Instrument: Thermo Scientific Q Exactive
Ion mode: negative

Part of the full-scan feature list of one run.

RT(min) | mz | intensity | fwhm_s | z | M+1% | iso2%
9.69 | 382.117 | 8.2e4 | 8 | - | - | -
9.69 | 127.076 | 7.7e4 | 17 | - | - | -
9.69 | 171.831 | 6.1e4 | 7 | - | - | -
9.71 | 169.833 | 2.6e5 | 11 | - | - | -
9.71 | 167.836 | 2.4e5 | 14 | - | - | -
9.71 | 359.150 | 2.4e5 | 15 | - | - | -
9.71 | 299.138 | 1.4e5 | 17 | - | - | -
9.71 | 221.800 | 1.3e5 | 14 | - | - | -
9.71 | 252.083 | 1.2e5 | 21 | - | - | -
9.71 | 448.196 | 1.1e5 | 7 | - | - | -
9.71 | 122.025 | 9.5e4 | 12 | - | - | -
9.71 | 225.796 | 8.8e4 | 15 | - | - | -
9.71 | 243.103 | 7.4e4 | 11 | - | - | -
9.71 | 274.096 | 7.1e4 | 4 | - | - | -
9.71 | 228.038 | 6.5e4 | 15 | - | - | -
9.71 | 198.892 | 6.5e4 | 14 | - | - | -
9.71 | 225.124 | 5.5e4 | 21 | - | - | -
9.71 | 216.830 | 4.2e4 | 17 | - | - | -
9.74 | 170.080 | 3.6e5 | 18 | - | - | -
9.74 | 113.061 | 2.6e5 | 17 | - | - | -
9.74 | 147.946 | 2.2e5 | 53 | - | - | -
9.74 | 173.004 | 2.1e5 | 19 | - | - | -
9.74 | 147.031 | 1.3e5 | 43 | - | - | -
9.74 | 121.014 | 1.2e5 | 19 | - | - | -
9.74 | 150.002 | 1.1e5 | 87 | - | - | -
9.74 | 120.020 | 1.1e5 | 12 | - | - | -
9.74 | 317.139 | 1.1e5 | 17 | - | - | -
9.74 | 308.045 | 1.1e5 | 19 | - | - | -
9.74 | 171.832 | 1.0e5 | 10 | - | - | -
9.74 | 436.240 | 8.1e4 | 10 | - | - | -
9.74 | 335.105 | 5.7e4 | 10 | - | - | -
9.74 | 123.858 | 5.0e4 | 25 | - | - | -
9.76 | 283.264 | 2.7e5 | 136 | 1 | 24 | -
9.76 | 224.803 | 1.9e5 | 15 | - | - | -
9.76 | 228.064 | 1.5e5 | 18 | - | - | -
9.76 | 212.835 | 1.4e5 | 17 | - | - | -
9.76 | 157.087 | 1.4e5 | 269 | - | - | -
9.76 | 223.798 | 1.4e5 | 17 | - | - | -
9.76 | 265.075 | 1.1e5 | 18 | - | - | -
9.76 | 379.118 | 1.0e5 | 11 | - | - | -
9.76 | 213.186 | 1.0e5 | 12 | - | - | -
9.76 | 365.167 | 9.9e4 | 11 | - | - | -
9.76 | 166.064 | 8.4e4 | 15 | - | - | -
9.76 | 289.080 | 7.1e4 | 15 | - | - | -
9.76 | 227.075 | 6.7e4 | 17 | - | - | -
9.76 | 264.032 | 6.5e4 | 17 | - | - | -
9.76 | 285.157 | 5.6e4 | 11 | - | - | -
9.76 | 414.246 | 5.1e4 | 14 | - | - | -
9.78 | 214.070 | 1.5e5 | 17 | - | - | -
9.78 | 214.833 | 1.4e5 | 15 | - | - | -
9.78 | 343.172 | 1.2e5 | 18 | - | - | -
9.78 | 323.156 | 1.1e5 | 15 | - | - | -
9.78 | 132.045 | 7.9e4 | 7 | - | - | -
9.78 | 354.102 | 6.1e4 | 7 | - | - | -
9.78 | 127.040 | 5.0e4 | 15 | - | - | -
9.78 | 124.004 | 4.6e4 | 86 | - | - | -
9.78 | 186.077 | 4.1e4 | 12 | - | - | -
9.81 | 131.043 | 3.0e5 | 4 | - | - | -
9.81 | 191.034 | 1.3e5 | 43 | - | - | -
9.81 | 145.050 | 6.9e4 | 31 | - | - | -
9.81 | 190.120 | 6.6e4 | 36 | - | - | -
9.81 | 163.040 | 6.5e4 | 14 | - | - | -
9.81 | 74.962 | 5.8e4 | 28 | - | - | -
9.81 | 157.872 | 5.5e4 | 8 | - | - | -
9.81 | 165.055 | 5.3e4 | 14 | - | - | -
9.83 | 221.093 | 3.2e5 | 11 | - | - | -
9.83 | 582.199 | 1.9e5 | 11 | 1 | 32 | -
9.83 | 220.146 | 4.6e4 | 31 | - | - | -
9.83 | 227.005 | 4.5e4 | 21 | - | - | -
9.83 | 187.097 | 4.1e4 | 8 | - | - | -
9.83 | 352.213 | 4.0e4 | 11 | - | - | -
9.83 | 399.142 | 3.9e4 | 11 | - | - | -
9.85 | 222.021 | 7.3e4 | 11 | - | - | -
9.85 | 165.041 | 4.9e4 | 24 | - | - | -
9.85 | 128.901 | 4.7e4 | 49 | - | - | -
9.85 | 102.064 | 4.1e4 | 14 | - | - | -
9.88 | 172.142 | 4.5e4 | 24 | - | - | -
9.88 | 588.219 | 4.1e4 | 14 | - | - | -
9.88 | 159.085 | 4.0e4 | 23 | - | - | -
9.88 | 145.087 | 3.9e4 | 24 | - | - | -
9.90 | 103.957 | 4.6e4 | 27 | - | - | -
9.92 | 130.041 | 3.7e5 | 7 | - | - | -
9.92 | 139.015 | 1.0e5 | 21 | - | - | -
9.95 | 94.925 | 2.5e5 | 49 | - | - | -
9.95 | 243.062 | 6.2e4 | 11 | - | - | -
9.95 | 180.926 | 5.9e4 | 15 | - | - | -
9.97 | 213.015 | 5.2e4 | 23 | - | - | -
9.97 | 176.983 | 4.2e4 | 21 | - | - | -
9.99 | 158.939 | 8.4e4 | 20 | - | - | -
9.99 | 123.989 | 8.0e4 | 28 | - | - | -
9.99 | 210.931 | 5.9e4 | 27 | - | - | -
9.99 | 167.071 | 4.8e4 | 51 | - | - | -
10.02 | 194.955 | 4.3e4 | 48 | - | - | -
10.02 | 183.004 | 3.9e4 | 20 | - | - | -
10.04 | 152.996 | 8.9e4 | 10 | - | - | -
10.07 | 235.072 | 1.5e5 | 21 | - | - | -
10.07 | 140.964 | 9.0e4 | 11 | - | - | -
10.07 | 139.087 | 6.9e4 | 11 | - | - | -
10.07 | 283.029 | 5.3e4 | 17 | - | - | -
10.07 | 189.954 | 5.2e4 | 11 | - | - | -
10.07 | 88.998 | 4.5e4 | 23 | - | - | -
10.09 | 172.958 | 3.9e5 | 50 | - | - | -
10.09 | 154.947 | 1.9e5 | 53 | - | - | -
10.09 | 124.984 | 8.8e4 | 20 | - | - | -
10.09 | 299.006 | 8.6e4 | 16 | - | - | -
10.09 | 232.979 | 7.0e4 | 32 | - | - | -
10.09 | 122.024 | 6.7e4 | 14 | - | - | -
10.09 | 189.042 | 6.2e4 | 25 | - | - | -
10.09 | 236.992 | 5.1e4 | 14 | - | - | -
10.09 | 217.105 | 4.3e4 | 23 | - | - | -
10.09 | 121.072 | 4.1e4 | 31 | - | - | -
10.09 | 278.000 | 4.0e4 | 16 | - | - | -
10.11 | 105.989 | 3.7e5 | 42 | - | - | -
10.11 | 135.971 | 3.0e5 | 51 | - | - | -
10.11 | 95.025 | 2.5e5 | 63 | - | - | -
10.11 | 196.994 | 1.8e5 | 20 | - | - | -
10.11 | 132.982 | 1.1e5 | 18 | - | - | -
10.11 | 141.070 | 1.0e5 | 52 | - | - | -
10.11 | 130.051 | 9.6e4 | 10 | - | - | -
10.11 | 256.995 | 6.9e4 | 16 | - | - | -
10.11 | 221.104 | 6.7e4 | 104 | - | - | -
10.11 | 174.056 | 5.9e4 | 27 | - | - | -
10.11 | 190.051 | 5.8e4 | 18 | - | - | -
10.11 | 124.052 | 5.2e4 | 15 | - | - | -
10.11 | 168.030 | 4.9e4 | 18 | - | - | -
10.14 | 224.165 | 3.9e5 | 35 | 1 | 15 | -
10.14 | 92.034 | 2.8e5 | 42 | - | - | -
10.14 | 87.020 | 1.5e5 | 35 | - | - | -
10.14 | 120.016 | 1.4e5 | 63 | - | - | -
10.14 | 112.986 | 1.4e5 | 140 | - | - | -
10.14 | 192.958 | 1.1e5 | 24 | - | - | -
10.14 | 215.015 | 7.3e4 | 17 | - | - | -
10.14 | 180.037 | 5.1e4 | 56 | - | - | -
10.14 | 221.030 | 5.0e4 | 16 | - | - | -
10.16 | 123.048 | 1.7e5 | 22 | - | - | -
10.16 | 196.025 | 1.7e5 | 44 | - | - | -
10.16 | 148.906 | 8.8e4 | 34 | - | - | -
10.16 | 99.008 | 8.7e4 | 25 | - | - | -
10.16 | 165.022 | 6.1e4 | 11 | - | - | -
10.16 | 162.019 | 5.5e4 | 23 | - | - | -
10.16 | 185.082 | 4.3e4 | 25 | - | - | -
10.18 | 168.066 | 4.3e5 | 24 | - | - | -
10.18 | 74.024 | 1.7e5 | 25 | - | - | -
10.18 | 171.102 | 1.5e5 | 276 | - | - | -
10.18 | 219.077 | 1.2e5 | 25 | - | - | -
10.18 | 200.023 | 1.1e5 | 24 | - | - | -
10.18 | 214.083 | 8.9e4 | 34 | - | - | -
10.18 | 355.093 | 7.1e4 | 11 | - | - | -
10.18 | 227.059 | 7.1e4 | 4 | - | - | -
10.18 | 328.069 | 6.9e4 | 42 | - | - | -
10.18 | 240.996 | 5.7e4 | 21 | - | - | -
10.18 | 145.040 | 5.4e4 | 34 | - | - | -
10.18 | 150.019 | 4.9e4 | 24 | - | - | -
10.18 | 183.102 | 4.7e4 | 38 | - | - | -
10.21 | 150.056 | 1.4e5 | 28 | - | - | -
10.21 | 226.801 | 9.0e4 | 21 | - | - | -
10.21 | 161.035 | 8.1e4 | 25 | - | - | -
10.21 | 105.979 | 8.0e4 | 39 | - | - | -
10.21 | 254.143 | 7.9e4 | 10 | - | - | -
10.21 | 192.104 | 5.2e4 | 8 | - | - | -
10.21 | 108.045 | 4.9e4 | 32 | - | - | -
10.21 | 171.832 | 4.6e4 | 6 | - | - | -
10.21 | 211.134 | 4.6e4 | 15 | - | - | -
10.21 | 112.015 | 4.0e4 | 31 | - | - | -
10.23 | 170.080 | 2.9e5 | 19 | - | - | -
10.23 | 246.066 | 2.6e5 | 24 | - | - | -
10.23 | 336.148 | 2.5e5 | 15 | - | - | -
10.23 | 92.975 | 1.8e5 | 36 | - | - | -
10.23 | 155.874 | 1.7e5 | 56 | - | - | -
10.23 | 365.167 | 1.4e5 | 8 | - | - | -
10.23 | 117.056 | 1.2e5 | 61 | - | - | -
10.23 | 251.111 | 1.0e5 | 12 | - | - | -
10.23 | 222.021 | 9.2e4 | 12 | - | - | -
10.23 | 227.057 | 7.0e4 | 8 | - | - | -
10.23 | 158.126 | 6.7e4 | 28 | - | - | -
10.23 | 512.226 | 5.7e4 | 12 | - | - | -
10.23 | 251.101 | 5.4e4 | 7 | - | - | -
10.23 | 138.860 | 5.2e4 | 15 | - | - | -
10.23 | 123.009 | 4.5e4 | 31 | - | - | -
10.25 | 359.150 | 4.5e5 | 15 | 1 | 16 | -
10.25 | 272.099 | 4.2e5 | 21 | 1 | 6 | -
10.25 | 343.172 | 3.6e5 | 12 | 1 | 8 | 15
10.25 | 306.049 | 2.2e5 | 18 | - | - | -
10.25 | 286.088 | 2.0e5 | 18 | - | - | -
10.25 | 233.057 | 1.8e5 | 17 | - | - | -
10.25 | 167.836 | 1.8e5 | 15 | - | - | -
10.25 | 338.164 | 1.8e5 | 17 | - | - | -
10.25 | 377.123 | 1.5e5 | 15 | - | - | -
10.25 | 88.004 | 1.5e5 | 22 | - | - | -
10.25 | 314.155 | 1.2e5 | 17 | - | - | -
10.25 | 294.093 | 1.1e5 | 22 | - | - | -
10.25 | 448.196 | 1.1e5 | 7 | - | - | -
10.25 | 122.025 | 1.1e5 | 11 | - | - | -
10.25 | 323.156 | 1.0e5 | 15 | - | - | -
10.25 | 157.872 | 8.3e4 | 17 | - | - | -
10.25 | 264.032 | 8.1e4 | 14 | - | - | -
10.25 | 136.040 | 7.7e4 | 28 | - | - | -
10.28 | 136.863 | 3.8e5 | 18 | - | - | -
10.28 | 92.928 | 3.6e5 | 14 | - | - | -
10.28 | 188.046 | 3.3e5 | 15 | - | - | -
10.28 | 317.139 | 3.0e5 | 14 | - | - | -
10.28 | 215.065 | 2.1e5 | 18 | - | - | -
10.28 | 219.020 | 2.0e5 | 14 | - | - | -
10.28 | 224.803 | 2.0e5 | 19 | - | - | -
10.28 | 143.071 | 1.7e5 | 192 | - | - | -
10.28 | 204.055 | 1.7e5 | 22 | - | - | -
10.28 | 414.246 | 1.6e5 | 8 | - | - | -
10.28 | 154.062 | 1.5e5 | 31 | - | - | -
10.28 | 227.075 | 1.5e5 | 12 | 1 | 16 | -
10.28 | 214.070 | 1.3e5 | 18 | - | - | -
10.28 | 190.043 | 1.3e5 | 14 | - | - | -
10.28 | 308.045 | 1.2e5 | 15 | - | - | -
10.28 | 299.138 | 1.2e5 | 10 | - | - | -
10.28 | 423.286 | 1.1e5 | 12 | - | - | -
10.28 | 221.018 | 1.1e5 | 11 | - | - | -
10.28 | 151.040 | 1.1e5 | 272 | - | - | -
10.28 | 254.076 | 8.2e4 | 11 | - | - | -
10.28 | 441.153 | 7.4e4 | 18 | - | - | -
10.28 | 436.240 | 7.1e4 | 7 | - | - | -
10.28 | 399.142 | 6.7e4 | 17 | - | - | -
10.28 | 136.991 | 6.6e4 | 15 | - | - | -
10.28 | 221.800 | 6.4e4 | 7 | - | - | -
10.28 | 304.052 | 5.6e4 | 11 | - | - | -
10.28 | 99.020 | 5.4e4 | 41 | - | - | -
10.28 | 382.117 | 5.3e4 | 6 | - | - | -
10.30 | 430.223 | 1.9e5 | 11 | 1 | 42 | -
10.30 | 269.122 | 1.7e5 | 18 | - | - | -
10.30 | 129.092 | 1.5e5 | 135 | - | - | -
10.30 | 228.064 | 1.4e5 | 19 | - | - | -
10.30 | 142.051 | 8.7e4 | 74 | - | - | -
10.30 | 212.835 | 8.3e4 | 10 | - | - | -
10.30 | 267.090 | 8.0e4 | 14 | - | - | -
10.30 | 145.050 | 7.5e4 | 17 | - | - | -
10.30 | 251.161 | 6.4e4 | 8 | - | - | -
10.30 | 270.082 | 6.0e4 | 12 | - | - | -
10.30 | 101.981 | 5.3e4 | 109 | - | - | -
10.32 | 93.046 | 2.2e5 | 14 | - | - | -
10.32 | 169.833 | 1.5e5 | 15 | - | - | -
10.32 | 252.083 | 1.5e5 | 18 | - | - | -
10.32 | 137.024 | 1.1e5 | 78 | - | - | -
10.32 | 379.118 | 6.8e4 | 11 | - | - | -
10.32 | 193.108 | 6.0e4 | 8 | - | - | -
10.32 | 192.105 | 5.5e4 | 7 | - | - | -
10.32 | 159.102 | 5.4e4 | 34 | - | - | -
10.32 | 223.798 | 5.0e4 | 6 | - | - | -
10.35 | 131.138 | 4.1e5 | 8 | - | - | -
10.35 | 137.035 | 3.8e5 | 14 | - | - | -
10.35 | 146.046 | 2.5e5 | 10 | - | - | -
10.35 | 77.015 | 2.4e5 | 55 | - | - | -
10.35 | 149.944 | 1.2e5 | 31 | - | - | -
10.35 | 221.154 | 1.0e5 | 31 | - | - | -
10.35 | 370.079 | 7.9e4 | 11 | - | - | -
10.35 | 157.872 | 7.3e4 | 7 | - | - | -
10.35 | 227.986 | 6.6e4 | 12 | - | - | -
10.35 | 128.045 | 5.4e4 | 13 | - | - | -
10.35 | 220.147 | 5.3e4 | 18 | - | - | -
10.35 | 159.015 | 4.9e4 | 15 | - | - | -
10.35 | 190.121 | 4.3e4 | 8 | - | - | -
10.37 | 117.019 | 3.4e5 | 58 | - | - | -
10.37 | 166.064 | 5.7e4 | 12 | - | - | -
10.37 | 216.051 | 5.6e4 | 6 | - | - | -
10.37 | 180.037 | 5.4e4 | 7 | - | - | -
10.39 | 130.072 | 2.7e5 | 15 | - | - | -
10.39 | 90.971 | 1.4e5 | 62 | - | - | -
10.39 | 204.970 | 8.5e4 | 56 | - | - | -
10.39 | 156.965 | 7.6e4 | 41 | - | - | -
10.39 | 176.981 | 7.5e4 | 30 | - | - | -
10.39 | 130.182 | 7.1e4 | 10 | - | - | -
10.39 | 102.019 | 6.6e4 | 24 | - | - | -
10.39 | 112.999 | 5.4e4 | 40 | - | - | -
10.39 | 84.009 | 5.2e4 | 14 | - | - | -
10.39 | 170.082 | 4.9e4 | 27 | - | - | -
10.39 | 274.096 | 4.9e4 | 17 | - | - | -
10.39 | 97.029 | 4.7e4 | 34 | - | - | -
10.39 | 309.171 | 4.4e4 | 17 | - | - | -
10.39 | 149.969 | 4.4e4 | 18 | - | - | -
10.41 | 116.972 | 3.1e5 | 107 | - | - | -
10.41 | 114.020 | 1.0e5 | 108 | - | - | -
10.41 | 118.969 | 9.7e4 | 91 | - | - | -
10.41 | 222.937 | 5.6e4 | 59 | - | - | -
10.44 | 146.908 | 2.2e5 | 57 | - | - | -
10.44 | 152.035 | 7.2e4 | 110 | - | - | -
10.44 | 198.954 | 4.9e4 | 21 | - | - | -
10.44 | 189.042 | 4.0e4 | 21 | - | - | -
10.46 | 92.928 | 3.3e5 | 30 | - | - | -
10.46 | 199.055 | 3.2e5 | 21 | - | - | -
10.46 | 121.944 | 2.1e5 | 222 | - | - | -
10.46 | 150.948 | 7.4e4 | 53 | - | - | -
10.46 | 108.937 | 5.4e4 | 24 | - | - | -
10.46 | 282.156 | 4.4e4 | 7 | - | - | -
10.46 | 213.015 | 4.3e4 | 17 | - | - | -
10.46 | 352.213 | 3.9e4 | 16 | - | - | -
10.48 | 128.072 | 3.1e5 | 51 | - | - | -
10.48 | 180.926 | 6.1e4 | 18 | - | - | -
10.48 | 122.025 | 6.0e4 | 15 | - | - | -
10.48 | 120.987 | 4.3e4 | 74 | - | - | -
10.48 | 162.960 | 4.2e4 | 53 | - | - | -
10.51 | 140.963 | 1.0e5 | 70 | - | - | -
10.51 | 130.072 | 7.4e4 | 7 | - | - | -
10.51 | 96.009 | 6.0e4 | 117 | - | - | -
10.51 | 125.097 | 4.3e4 | 20 | - | - | -
10.51 | 123.020 | 4.2e4 | 16 | - | - | -
10.53 | 148.101 | 3.0e5 | 19 | - | - | -
10.53 | 286.079 | 1.2e5 | 13 | - | - | -
10.53 | 301.120 | 9.9e4 | 13 | - | - | -
10.53 | 131.994 | 4.7e4 | 16 | - | - | -
10.53 | 127.040 | 4.6e4 | 103 | - | - | -
10.56 | 151.061 | 1.7e5 | 14 | - | - | -
10.56 | 244.031 | 1.3e5 | 13 | - | - | -
10.56 | 222.012 | 9.7e4 | 33 | - | - | -
10.56 | 248.973 | 6.6e4 | 81 | - | - | -
10.56 | 239.978 | 4.4e4 | 35 | - | - | -
10.58 | 175.984 | 2.1e5 | 39 | - | - | -
10.58 | 149.043 | 1.8e5 | 19 | - | - | -
10.58 | 206.002 | 1.7e5 | 45 | - | - | -
10.58 | 144.030 | 8.0e4 | 23 | - | - | -
10.58 | 270.039 | 6.6e4 | 39 | - | - | -
10.58 | 177.967 | 3.9e4 | 22 | - | - | -
10.60 | 100.040 | 1.5e5 | 26 | - | - | -
10.60 | 306.033 | 1.4e5 | 13 | - | - | -
10.60 | 290.055 | 1.1e5 | 17 | - | - | -
10.60 | 188.036 | 1.0e5 | 33 | - | - | -
10.60 | 319.077 | 1.0e5 | 26 | - | - | -
10.60 | 264.022 | 8.1e4 | 39 | - | - | -
10.60 | 207.999 | 7.7e4 | 38 | - | - | -
10.60 | 388.036 | 4.5e4 | 10 | - | - | -
10.60 | 196.061 | 4.1e4 | 20 | - | - | -
10.63 | 147.986 | 2.7e5 | 13 | - | - | -
10.63 | 324.006 | 4.5e4 | 17 | - | - | -
10.63 | 346.025 | 4.3e4 | 46 | - | - | -
10.65 | 148.102 | 2.6e5 | 11 | - | - | -
10.65 | 123.989 | 9.9e4 | 68 | - | - | -
10.65 | 122.024 | 5.3e4 | 74 | - | - | -
10.70 | 130.135 | 4.4e5 | 11 | - | - | -
10.70 | 130.040 | 3.9e5 | 13 | - | - | -
10.70 | 181.009 | 1.5e5 | 58 | - | - | -
10.70 | 74.962 | 5.5e4 | 30 | - | - | -
10.70 | 180.926 | 5.3e4 | 23 | - | - | -
10.72 | 233.021 | 1.7e5 | 44 | - | - | -
10.72 | 232.026 | 5.3e4 | 36 | - | - | -
10.82 | 148.101 | 1.3e5 | 18 | - | - | -
10.89 | 332.145 | 3.5e5 | 27 | 1 | 11 | -
10.89 | 77.015 | 1.1e5 | 7 | - | - | -
10.91 | 176.093 | 4.8e4 | 10 | - | - | -
11.06 | 176.984 | 4.0e4 | 51 | - | - | -
11.09 | 77.015 | 1.1e5 | 22 | - | - | -
11.09 | 127.001 | 8.8e4 | 50 | - | - | -
11.11 | 105.989 | 4.3e5 | 106 | - | - | -
11.16 | 223.020 | 1.0e5 | 55 | - | - | -
11.21 | 143.991 | 1.4e5 | 87 | - | - | -
11.21 | 256.996 | 1.1e5 | 44 | - | - | -
11.21 | 141.071 | 1.1e5 | 36 | - | - | -
11.21 | 246.981 | 5.3e4 | 58 | - | - | -
11.23 | 283.029 | 8.8e4 | 39 | - | - | -
11.23 | 240.964 | 4.8e4 | 32 | - | - | -
11.26 | 140.964 | 1.1e5 | 16 | - | - | -
11.26 | 216.902 | 5.5e4 | 16 | - | - | -
11.31 | 147.022 | 5.5e4 | 26 | - | - | -
11.36 | 193.911 | 5.7e4 | 76 | - | - | -
11.36 | 211.883 | 5.2e4 | 67 | - | - | -
11.36 | 148.970 | 5.0e4 | 47 | - | - | -
11.38 | 238.025 | 4.3e5 | 17 | 1 | 8 | 28
11.38 | 163.040 | 4.0e5 | 26 | 1 | 9 | -
11.38 | 405.104 | 2.1e5 | 14 | 1 | 18 | -
11.38 | 140.963 | 1.2e5 | 24 | - | - | -
11.38 | 284.052 | 1.2e5 | 38 | - | - | -
11.38 | 344.073 | 1.2e5 | 24 | 1 | 14 | -
11.38 | 276.054 | 8.7e4 | 20 | - | - | -
11.38 | 459.108 | 8.7e4 | 16 | - | - | -
11.38 | 216.043 | 8.3e4 | 14 | - | - | -
11.38 | 441.081 | 7.9e4 | 13 | - | - | -
11.38 | 399.096 | 7.5e4 | 10 | - | - | -
11.38 | 586.178 | 7.4e4 | 11 | 1 | 26 | -
11.38 | 580.161 | 5.9e4 | 11 | - | - | -
11.38 | 399.087 | 5.5e4 | 13 | - | - | -
11.38 | 443.131 | 5.1e4 | 16 | - | - | -
11.38 | 356.029 | 4.9e4 | 19 | - | - | -
11.38 | 468.100 | 4.6e4 | 13 | - | - | -
11.38 | 314.011 | 4.0e4 | 17 | - | - | -
11.40 | 119.050 | 3.1e5 | 27 | 1 | 10 | -
11.40 | 338.056 | 3.0e5 | 19 | 1 | 14 | -
11.40 | 202.048 | 2.9e5 | 36 | - | - | -
11.40 | 93.034 | 2.3e5 | 29 | - | - | -
11.40 | 361.141 | 1.4e5 | 13 | 1 | 22 | -
11.40 | 322.078 | 1.4e5 | 20 | - | - | -
11.40 | 77.015 | 1.2e5 | 14 | - | - | -
11.40 | 278.035 | 1.2e5 | 23 | - | - | -
11.40 | 181.064 | 1.0e5 | 27 | - | - | -
11.40 | 278.043 | 7.0e4 | 24 | - | - | -
11.40 | 541.111 | 4.8e4 | 16 | - | - | -
11.43 | 236.024 | 7.0e4 | 26 | - | - | -
11.45 | 202.987 | 4.3e4 | 35 | - | - | -
11.48 | 124.984 | 1.2e5 | 10 | - | - | -
11.48 | 217.106 | 6.9e4 | 16 | - | - | -
11.50 | 299.006 | 1.5e5 | 36 | - | - | -
11.50 | 220.996 | 1.4e5 | 38 | - | - | -
11.50 | 420.059 | 9.5e4 | 20 | - | - | -
11.50 | 360.038 | 6.3e4 | 22 | - | - | -
11.50 | 314.946 | 5.8e4 | 35 | - | - | -
11.50 | 359.015 | 4.8e4 | 32 | - | - | -
